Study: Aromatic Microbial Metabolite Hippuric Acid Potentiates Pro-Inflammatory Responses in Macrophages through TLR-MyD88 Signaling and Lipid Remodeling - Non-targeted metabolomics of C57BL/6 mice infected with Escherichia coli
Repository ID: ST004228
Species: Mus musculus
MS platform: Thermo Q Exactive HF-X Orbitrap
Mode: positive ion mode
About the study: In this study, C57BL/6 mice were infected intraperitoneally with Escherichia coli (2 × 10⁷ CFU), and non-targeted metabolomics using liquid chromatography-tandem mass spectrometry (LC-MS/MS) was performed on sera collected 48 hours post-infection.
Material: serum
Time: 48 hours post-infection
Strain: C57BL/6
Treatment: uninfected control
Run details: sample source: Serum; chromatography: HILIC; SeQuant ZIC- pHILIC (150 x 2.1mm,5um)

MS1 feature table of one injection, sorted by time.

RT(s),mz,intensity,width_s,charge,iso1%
711,59.061,5.1e6,5,-,-
711,172.134,2.4e6,89,-,-
712,126.103,2.4e6,10,-,-
712,195.123,1.4e6,27,-,-
713,151.626,6.5e5,14,-,-
715,122.081,5.7e6,9,-,-
715,62.060,3.1e6,6,-,-
716,116.071,1.7e6,15,1,7
720,156.077,2.4e6,10,-,-
720,172.134,2.4e6,8,-,-
720,411.919,3.4e5,115,-,-
721,126.103,3.1e6,9,1,7
721,204.148,3.9e5,14,-,-
724,59.061,5.7e6,11,-,-
724,179.129,4.4e5,15,-,-
725,152.129,2.2e6,107,-,-
725,357.250,4.4e5,12,-,-
727,176.976,6.7e5,52,-,-
728,88.076,5.1e6,32,-,-
728,126.103,3.3e6,11,-,-
728,195.123,1.4e6,6,-,-
728,189.160,9.0e5,3,-,-
728,162.164,5.4e5,12,-,-
729,171.096,1.5e6,26,-,-
729,109.076,9.1e5,47,-,-
730,59.061,5.5e6,8,-,-
732,195.123,1.4e6,12,-,-
733,124.087,2.1e6,29,-,-
734,176.968,5.1e5,28,-,-
736,59.061,4.7e6,5,-,-
736,126.103,2.3e6,17,-,-
736,164.129,1.1e6,15,1,10
737,88.076,5.0e6,6,-,-
737,172.134,2.4e6,9,-,-
738,130.087,1.1e6,17,-,-
739,198.954,3.0e6,91,-,-
739,552.846,9.6e5,148,-,-
739,84.081,5.3e5,12,-,-
742,100.112,3.4e5,26,-,-
743,194.085,6.2e6,7,-,-
743,165.088,2.1e6,14,-,-
743,152.129,2.0e6,15,-,-
743,394.892,6.3e5,126,-,-
743,219.995,3.2e5,109,-,-
745,59.061,5.7e6,5,-,-
745,124.087,2.4e6,31,-,-
745,61.040,1.7e6,10,-,-
747,149.024,6.4e6,15,-,-
747,172.134,2.3e6,7,-,-
747,151.097,1.7e6,11,-,-
747,195.123,1.4e6,23,-,-
748,212.090,6.3e5,44,-,-
748,728.809,3.9e5,99,-,-
749,59.061,5.1e6,6,-,-
749,152.129,2.0e6,5,-,-
751,194.085,5.9e6,5,-,-
755,59.061,5.0e6,6,-,-
755,172.134,2.4e6,18,-,-
757,404.176,4.2e5,17,-,-
758,194.085,6.1e6,14,-,-
758,118.087,6.1e6,52,-,-
758,191.140,5.3e6,14,1,9
758,202.592,3.7e5,20,2,31
762,61.040,1.7e6,16,-,-
763,86.097,8.3e5,21,-,-
763,242.162,7.1e5,14,1,13
763,212.091,6.2e5,7,-,-
764,152.128,2.3e6,18,-,-
764,72.081,1.0e6,58,-,-
765,149.024,6.2e6,10,-,-
766,59.061,5.6e6,17,-,-
767,88.076,5.0e6,31,-,-
767,176.967,5.2e5,14,-,-
767,156.073,4.0e5,9,-,-
767,485.026,3.2e5,14,-,-
768,195.123,1.3e6,6,-,-
768,70.065,4.9e5,15,-,-
769,212.090,6.1e5,31,-,-
771,194.085,6.4e6,6,-,-
771,149.024,6.1e6,6,-,-
771,115.087,2.7e6,14,1,7
771,61.040,1.8e6,9,-,-
772,72.081,2.1e6,14,-,-
773,118.087,6.1e6,34,-,-
773,195.123,1.2e6,10,-,-
774,123.595,5.6e5,14,-,-
774,163.133,4.8e5,374,-,-
774,156.073,4.3e5,18,-,-
775,149.024,6.6e6,60,-,-
775,246.182,5.6e6,12,1,11
776,84.081,9.2e5,14,-,-
777,372.217,4.0e5,12,-,-
779,59.061,5.8e6,14,-,-
779,116.071,4.2e6,8,-,-
779,130.087,1.9e6,15,1,8
780,189.135,3.1e6,16,1,9
780,61.040,1.7e6,5,-,-
781,122.081,6.4e6,18,-,-
782,172.134,2.5e6,16,-,-
784,117.091,3.2e5,347,-,-
